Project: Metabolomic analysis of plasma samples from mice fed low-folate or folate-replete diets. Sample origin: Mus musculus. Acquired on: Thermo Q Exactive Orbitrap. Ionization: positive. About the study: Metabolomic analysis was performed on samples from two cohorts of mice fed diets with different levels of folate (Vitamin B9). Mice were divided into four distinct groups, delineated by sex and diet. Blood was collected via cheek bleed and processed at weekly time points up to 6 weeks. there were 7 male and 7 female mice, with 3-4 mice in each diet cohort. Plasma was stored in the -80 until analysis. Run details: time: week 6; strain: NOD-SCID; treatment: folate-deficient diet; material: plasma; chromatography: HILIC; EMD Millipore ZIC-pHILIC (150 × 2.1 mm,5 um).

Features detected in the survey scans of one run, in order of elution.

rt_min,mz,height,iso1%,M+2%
4.82,295.129,8.0e4,-,-
4.82,896.768,8.0e4,-,-
4.82,148.087,6.8e4,-,-
4.82,904.590,6.6e4,-,-
4.84,101.060,6.6e5,-,-
4.84,146.118,4.6e5,-,-
4.84,92.045,9.6e4,-,-
4.84,331.002,9.1e4,-,-
4.84,240.171,8.3e4,-,-
4.84,371.101,8.1e4,-,-
4.84,153.091,6.9e4,-,-
4.84,153.066,6.7e4,-,-
4.86,113.060,1.7e5,-,-
4.86,166.078,1.5e5,-,-
4.86,120.075,1.4e5,-,-
4.88,290.269,1.8e5,-,-
4.88,171.063,1.2e5,-,-
4.88,815.632,9.4e4,-,-
4.90,181.053,3.3e5,-,-
4.90,149.081,3.2e5,-,-
4.90,144.138,3.2e5,-,-
4.90,230.158,1.6e5,-,-
4.90,804.549,1.0e5,-,-
4.90,132.066,1.0e5,-,-
4.90,248.185,8.6e4,-,-
4.90,181.097,6.7e4,-,-
4.92,208.097,2.2e5,-,-
4.92,154.044,1.7e5,-,-
4.92,166.107,1.7e5,-,-
4.92,338.144,1.5e5,-,-
4.92,91.971,1.2e5,-,-
4.92,842.401,1.0e5,-,-
4.92,165.102,1.0e5,-,-
4.92,359.265,1.0e5,-,-
4.92,437.170,9.1e4,-,-
4.92,148.076,8.7e4,-,-
4.92,421.322,8.2e4,-,-
4.92,318.170,7.3e4,-,-
4.92,118.094,7.3e4,-,-
4.92,74.068,6.5e4,-,-
